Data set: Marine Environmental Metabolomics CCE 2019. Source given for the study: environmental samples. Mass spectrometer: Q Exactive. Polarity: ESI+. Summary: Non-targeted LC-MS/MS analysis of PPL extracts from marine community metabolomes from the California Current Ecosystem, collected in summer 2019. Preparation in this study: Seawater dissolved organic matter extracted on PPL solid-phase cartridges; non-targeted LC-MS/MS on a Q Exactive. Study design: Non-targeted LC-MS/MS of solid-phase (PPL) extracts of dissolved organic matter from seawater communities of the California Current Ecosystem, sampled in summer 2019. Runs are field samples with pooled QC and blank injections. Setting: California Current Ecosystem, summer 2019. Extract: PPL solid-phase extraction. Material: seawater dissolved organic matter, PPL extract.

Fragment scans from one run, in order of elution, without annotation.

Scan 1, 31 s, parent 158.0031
strong (>30%): 125.003 106.992 97.008
medium (5-30%): 78.998

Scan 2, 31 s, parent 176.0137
strong (>30%): 125.003 106.992 97.008
medium (5-30%): 158.003 176.014 78.998

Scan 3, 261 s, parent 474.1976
strong (>30%): 439.168 421.154 403.138 393.111 375.145 343.118 361.130 393.163 379.142 347.113 329.102 407.139 315.123 379.097 361.090 411.120 389.123 333.133 421.109 301.107 357.134 305.102 375.104 439.116 269.117 365.124 273.113 287.129 319.119 347.150 227.108 333.103 95.050 255.103 243.102 303.124

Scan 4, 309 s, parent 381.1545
strong (>30%): 381.160 349.138 363.148 317.139 331.123 303.125 215.107 257.116 345.134 364.139 243.102 299.129 285.113 229.122 271.134 335.151 321.138 201.091 138.055 187.112 239.107 275.129 197.097
medium (5-30%): 243.138 173.096 199.112 289.113 157.101 145.101 225.092 231.101 105.070 119.086 317.109 271.101 345.172

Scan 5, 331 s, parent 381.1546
strong (>30%): 381.159 363.143 349.136 303.124 317.139 257.117 285.113 215.107 345.134 335.150 229.122 243.101 331.120 275.129 345.171 271.134 321.137 173.096 299.128 201.091 157.101 213.127 171.117 289.111 199.113 364.139 243.138 187.112 299.164 261.111 317.175 289.145 119.086 285.149
medium (5-30%): 159.080 203.107

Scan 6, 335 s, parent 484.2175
strong (>30%): 449.188 431.173 371.149 403.181 389.165 417.162 385.167 329.139 389.115 435.118 399.146 325.144 343.154 283.133 449.136 343.118 311.128 413.157 371.111 357.133 353.139 269.118 297.112 467.154 315.123 339.123 297.149 227.107 239.109 285.112 467.196 257.117 95.050
medium (5-30%): 403.131 329.102 407.127

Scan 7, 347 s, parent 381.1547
strong (>30%): 381.152 349.133 303.124 257.117 363.145 285.113 215.107 317.140 229.122 275.129 243.101 243.138 345.134 173.096 321.136 201.091 345.171 331.119 261.111 335.150 187.112 271.134 157.101 299.129 171.117 289.110 239.107 363.183 285.149 317.176 289.145 271.097 211.113 109.065 229.086 364.140

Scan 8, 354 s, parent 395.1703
strong (>30%): 395.175 317.139 363.152 377.161 257.117 345.135 299.129 271.133 331.155 229.122 359.147 243.138 285.113 378.157 239.107 243.102 215.107 201.091 285.149 289.144 335.152 349.166 303.126 173.096 157.101 313.144 211.113 199.112 225.128 229.086 253.123 171.117 275.129 203.106 197.096 271.098

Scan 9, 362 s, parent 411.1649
strong (>30%): 315.123 273.113 352.140 333.134 227.107 301.108 255.102 411.163 394.151 379.140 287.128 245.117 393.149 376.142 213.091 215.107 259.097 231.101 269.117 229.122 361.125 376.189 173.096 203.106 201.091 185.096 241.124 109.065 189.091 301.144 347.150 351.144 315.160 241.087 217.122 187.112

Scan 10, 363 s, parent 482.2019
strong (>30%): 387.142 447.156 465.175 415.135 433.146 401.157 447.208 429.202 429.152 341.138 327.123 482.197 369.173 419.168 369.130 323.127 355.155 309.112 299.132 355.117 405.154 295.133 401.199 313.144 281.118 383.190 83.050 109.065 359.149 241.123 267.105 383.148 341.176 397.121 269.117 253.124

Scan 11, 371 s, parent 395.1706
strong (>30%): 395.174 317.139 377.159 257.117 299.128 363.150 271.133 229.123 331.155 359.149 345.135 303.125 243.101 215.107 173.096 285.113 187.112 289.144 285.149 201.091 243.138 157.101 211.112 239.107 171.117 349.166
medium (5-30%): 313.144 378.158 253.123 335.151 197.096 143.086 145.101 225.127 271.098 159.117

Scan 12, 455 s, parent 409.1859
strong (>30%): 331.154 271.133 299.128 317.139 229.122 285.149 377.160 257.117 359.150 313.143 314.131 243.138 253.123 211.112 215.107 243.102 171.117 285.113 225.128 109.065 391.174 183.117 281.118 201.091 239.108 289.144 133.101 349.166 227.108 271.097 203.107 229.086 303.159 93.070 159.081 328.147

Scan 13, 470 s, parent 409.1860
strong (>30%): 299.128 271.133 331.154 359.149 377.161 317.139 229.123 243.139 211.112 313.144 239.108 289.144 285.149 215.107 253.123 391.175 257.117 173.096 171.117 243.101 225.128 285.113 157.101 145.101 109.065 201.091 187.112 159.081 303.160 281.117 229.086 119.086 227.143 199.112 169.101 133.102

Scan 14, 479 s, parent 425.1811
strong (>30%): 393.153 227.107 287.129 315.123 425.185 273.113 255.102 269.118 213.092 315.160 333.134 245.117 347.149 241.123 301.144 119.086 259.134 231.102 187.112 376.142 329.176 301.108 157.101 107.086 105.070 163.075 135.081 199.112 375.140 215.106 243.138 255.139 365.160 171.117 283.097 273.149

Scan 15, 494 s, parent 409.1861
strong (>30%): 95.050 271.133 299.129 317.139 229.122 331.154 257.118 253.123 243.138 377.161 359.149 313.144 211.112 215.107 239.108 285.149 173.096 285.112 243.101 289.144 349.166 187.112 225.128 96.053 145.102 345.134 303.123 161.096 281.117 199.112 289.108 392.174 271.097 133.102 119.086 201.092

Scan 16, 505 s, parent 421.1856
strong (>30%): 421.185
medium (5-30%): 241.122 283.134 311.129 389.158 343.154 329.139 269.118 255.138 301.144 315.160 361.166 297.113 223.113 371.148 303.897 297.149 287.129 145.101 119.086 325.181 329.176 135.081 343.192 213.092 109.065 167.071 173.096 133.101 159.117 195.117 107.086 199.113 255.100 187.112 269.154

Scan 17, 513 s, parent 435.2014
strong (>30%): 343.155 325.144 357.169 297.149 403.178 283.134 385.162 315.159 119.086 237.128 375.183 311.164 255.139 133.101 279.138 209.133 135.081 171.117 417.184 109.065 229.122 311.127 241.123 269.153 265.123 253.123 339.158 107.086 255.101 95.086 371.149 251.144 123.081 145.101 191.107 131.086

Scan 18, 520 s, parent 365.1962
strong (>30%): 287.165 273.113 333.171 227.107 245.117 157.101 287.129 347.186 333.134 315.160 199.112 213.091 305.140 171.117 185.096 273.149 255.139 269.154 305.176 227.143 213.127 217.123 231.138 259.134 245.153 173.096 159.117 241.122 145.101 189.091 231.101 185.132 133.102 259.169 255.102 175.112

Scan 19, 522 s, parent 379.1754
strong (>30%): 379.174 287.128 259.133 227.107 241.123 301.143 319.154 347.149 329.138 199.112 213.127 269.117 245.117 171.117 157.101 213.092 283.169 203.106 217.122 287.164 329.175 305.139 347.186 119.086 255.138 231.138 185.096 301.180 273.149 273.112 227.143 145.101 269.153 159.117 135.081 231.102

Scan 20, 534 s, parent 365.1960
strong (>30%): 287.165 333.171 273.113 227.108 273.149 347.186 255.139 315.159 213.092 245.117 305.175 157.101 259.134 171.117 269.154 365.200 217.122 305.139 245.154 241.123 333.133 231.138 259.169 227.143 185.096 187.112 199.112 231.102 133.102 145.101 161.096 213.127 287.128 185.133 159.117 203.107

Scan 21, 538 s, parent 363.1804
strong (>30%): 363.180 285.148 331.154 243.138 225.128 303.159 345.170 271.133 313.143 257.154 81.071 229.123 171.117 271.168 84.081 183.117 157.102 197.133 95.086 211.113 159.117 187.112 345.207 289.143 253.122 267.138 169.101 119.086 215.107 239.143 299.164 173.096 257.118 303.123 243.100 185.133

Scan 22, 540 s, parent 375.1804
strong (>30%): 375.179 297.149 255.138 343.154 315.160 283.133 269.154 223.113 241.123 357.169 301.144 237.128 343.114 329.174 81.071 357.203 107.086 145.101 269.120 173.096
medium (5-30%): 255.102 283.097 157.101 171.117 283.169 95.086 279.138 325.144 227.107 121.102 195.117 159.080 197.132 227.143 209.133 251.144

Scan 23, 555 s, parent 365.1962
strong (>30%): 287.165 273.113 273.149 227.143 245.117 333.171 213.127 227.107 255.139 315.160 157.101 185.097 199.112 231.102 305.175 171.117 365.202 305.139 213.092 217.122 173.096 287.129 185.133 231.137 245.155 347.186 203.107 259.134 333.133 145.101 107.086 173.133 259.169 119.086 159.117 241.123

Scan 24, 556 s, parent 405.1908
strong (>30%): 405.190 327.159 313.144 373.162 253.124 267.139 285.149 225.128 211.113
medium (5-30%): 271.134 345.170 295.134 133.101 387.222 107.086 299.165 197.133 355.152 239.143 171.117 373.208 239.106 173.097 119.086 229.123 135.081 203.106 199.112 145.101 281.154 207.117 157.102 93.071 195.117 295.170 313.180

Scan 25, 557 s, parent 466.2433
strong (>30%): 371.185 417.194 399.180 449.218 357.170 431.202 311.164 339.160 184.073 385.164 329.175 297.149 325.143 389.201 133.101 357.132 171.116 279.138 353.174 283.133 121.101 367.154 255.139 269.154 104.108 149.096 343.191 135.081 107.086 311.127 241.122 389.153 109.065 215.108
medium (5-30%): 95.086 119.086

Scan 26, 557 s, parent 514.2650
strong (>30%): 112.113 184.073 496.286 465.214 355.153 387.184 327.160 447.209 479.229 401.159 405.146 107.086 299.128 167.071 415.174 433.194 109.065 95.050 95.086 173.096 295.132 373.166 345.168 398.304 159.081 93.071
medium (5-30%): 219.101 151.075 147.080 271.133 433.145 313.143 359.148 267.140 203.106 345.137

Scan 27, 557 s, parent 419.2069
strong (>30%): 369.167 107.086 387.181 109.065 281.154 239.143 359.186 309.149 253.122 119.086 341.175 327.160 211.113 105.070 267.139 299.165 171.117 281.118 185.096 145.101 239.108 199.112 225.129 95.086 203.106 133.102 121.101 295.133 157.101 173.096 135.081 227.108 183.117 93.070 159.117 149.096

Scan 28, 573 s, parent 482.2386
strong (>30%): 482.243 433.178 373.164 355.191 446.266 341.139 295.133 415.222 444.266 313.143 327.159 323.128
medium (5-30%): 355.153 415.166 401.153 107.086 387.177 405.190 433.228 285.149 345.172 119.086 109.102 121.102 387.223 267.139 133.101 109.065 271.134 447.251 171.117 253.123 229.123 299.164 313.180 187.112

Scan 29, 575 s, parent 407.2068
strong (>30%): 315.160 329.175 269.154 375.181 297.149 255.139 347.186 283.133 95.086 107.086 227.107 287.165 241.123 213.128 173.096 237.129 343.155 357.170 135.081 203.107 209.133 269.118 119.086 157.101 145.101 133.101 227.143 93.070 251.146 109.065 301.145 105.071 215.108 159.117 255.102 187.112

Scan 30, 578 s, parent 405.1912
strong (>30%): 405.187 313.144 373.165 253.122 345.170 107.086 267.138 225.127 119.086 285.149 295.164 197.132 295.133 211.112 239.144 271.132 157.102 299.165 355.191
medium (5-30%): 133.102 327.196 227.108 213.128 281.117 93.070 171.117 145.102 327.159 183.116 328.014 105.071 173.096 239.108 135.080 355.157 199.112

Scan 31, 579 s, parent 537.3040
strong (>30%): 537.302 519.299 107.086
medium (5-30%): 119.086 145.101 81.071 133.102 109.065 135.081 159.117 105.070 133.066 95.086 95.050 181.086 121.102 121.065 177.092 163.076 173.096 171.117 109.101 159.081 167.071 161.096 147.081 93.070 123.081 123.117 227.107 199.113 189.092 175.112 179.107 131.086 137.060

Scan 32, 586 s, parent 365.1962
strong (>30%): 273.149 287.165 255.138 333.170 245.154 227.143 213.128 159.117 185.133 315.159 171.117 305.175 231.137 301.143 157.101 365.201 145.101 199.148 133.101 119.086 245.116 259.132 217.122 107.086 231.101 95.086 199.113 121.102 291.160 173.133 185.097 173.096 259.169 203.106 109.102 241.123

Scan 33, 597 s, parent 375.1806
strong (>30%): 375.178 255.138 343.191 283.133 315.159 343.154 315.196 297.148 241.122 119.086 297.185 283.169 269.154 95.086 237.128 157.101 223.113 265.123 183.117 213.127 107.086 133.101 357.207 301.143 325.180 145.101 109.065 195.118 227.143 171.117 105.070 93.070 135.081 227.108 121.102 197.132

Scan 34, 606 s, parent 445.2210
strong (>30%): 107.086 121.102 119.086 95.086 157.101 81.070 133.101 171.117 109.102 147.081 159.117 415.212 295.171 173.096 195.117 93.071 145.101 109.065 211.113 309.186 161.097 199.111 105.071 187.113 123.081 131.086 135.081 337.180 121.065 203.107 159.081 95.050 355.191 205.123 169.102 185.133

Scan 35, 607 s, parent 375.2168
strong (>30%): 236.973 315.160 343.191 255.139 283.133 137.096 283.170 343.154 315.197 297.186 241.123 227.143 269.118 237.128 119.086 213.127 107.086 95.086 159.117 223.148 133.101 171.117 269.153 109.102 185.133 311.165 93.070 223.113 357.206 297.149 157.102 237.165 187.112 311.128 255.174 121.101

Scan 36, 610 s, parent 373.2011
strong (>30%): 373.200 341.175 297.150 251.143 313.180 281.154 239.143 253.123 225.128 267.139 253.159 295.170 107.086 119.086
medium (5-30%): 95.086 145.101 171.117 281.118 93.070 121.102 183.117 105.070 235.148 313.143 133.102 221.133 341.137 185.096 157.102 197.133 81.071 279.138 159.117 355.228 193.086 227.143

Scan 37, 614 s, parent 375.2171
strong (>30%): 343.191 375.223 283.169 343.154 297.185 315.196 255.137 315.159 283.133 311.165 95.086 119.086 325.181 183.117 115.039 83.050 121.101 269.154 107.086 133.101 173.096 301.180 255.175 223.149 93.071 241.123 109.102 105.070 131.086 157.101 145.102 81.071 227.143 213.128 357.205 159.117

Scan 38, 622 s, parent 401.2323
strong (>30%): 369.208 309.185 107.086 119.086 105.070 109.102 133.102 145.101 159.117 281.154 369.173 341.211 121.101 161.096 93.070 309.149 323.201 95.086 171.117 341.179 267.140 81.071 147.117 85.065 225.127 173.097 213.128 183.117 135.081 149.096 121.065 327.196 157.102 147.081 253.159 131.086

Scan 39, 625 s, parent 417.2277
strong (>30%): 417.226 119.086 385.199 107.086 133.101 93.070 95.086 145.101 135.080 325.180 105.070 81.070 147.117 109.101 353.174 213.127 157.101 109.065 95.050 159.081 171.117 121.102 283.169
medium (5-30%): 265.159 159.116 85.065 149.096 279.174 269.154 225.128 173.133 183.117 187.112 197.133 307.169 195.117

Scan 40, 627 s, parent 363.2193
strong (>30%): 271.170 331.191 107.086 285.186 133.101 95.086 157.101 159.117 119.086 81.070 210.975 225.163 93.071 211.147 145.101 147.117 187.112 171.117 105.070 173.097 313.182 253.159 121.101 109.102 109.065 229.122 211.113 225.128 257.154 239.144 169.102 183.117 123.081 243.139 91.055 143.086

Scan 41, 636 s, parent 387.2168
strong (>30%): 387.214 295.170 133.102 199.111 95.086 369.205 355.190 121.102 119.086 171.117 81.071 327.196
medium (5-30%): 159.117 93.070 107.086 157.101 173.096 109.102 227.221 337.179 281.153 309.185 143.085 217.085 355.228 135.081 105.070 147.117 131.086 239.143 183.117 145.102 85.065 127.076 149.060 267.174

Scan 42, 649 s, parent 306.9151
strong (>30%): 306.915
medium (5-30%): 173.133 275.201 119.086 95.086 145.101 133.101 85.029 125.060 215.143 131.086 81.070 187.148 279.175 211.149 172.142 221.132 93.070 163.058 91.055 109.102 159.117 191.089 107.086 147.117 135.117 171.138 123.117 121.102 105.070 271.170 104.063 233.134 143.085 173.097 247.149
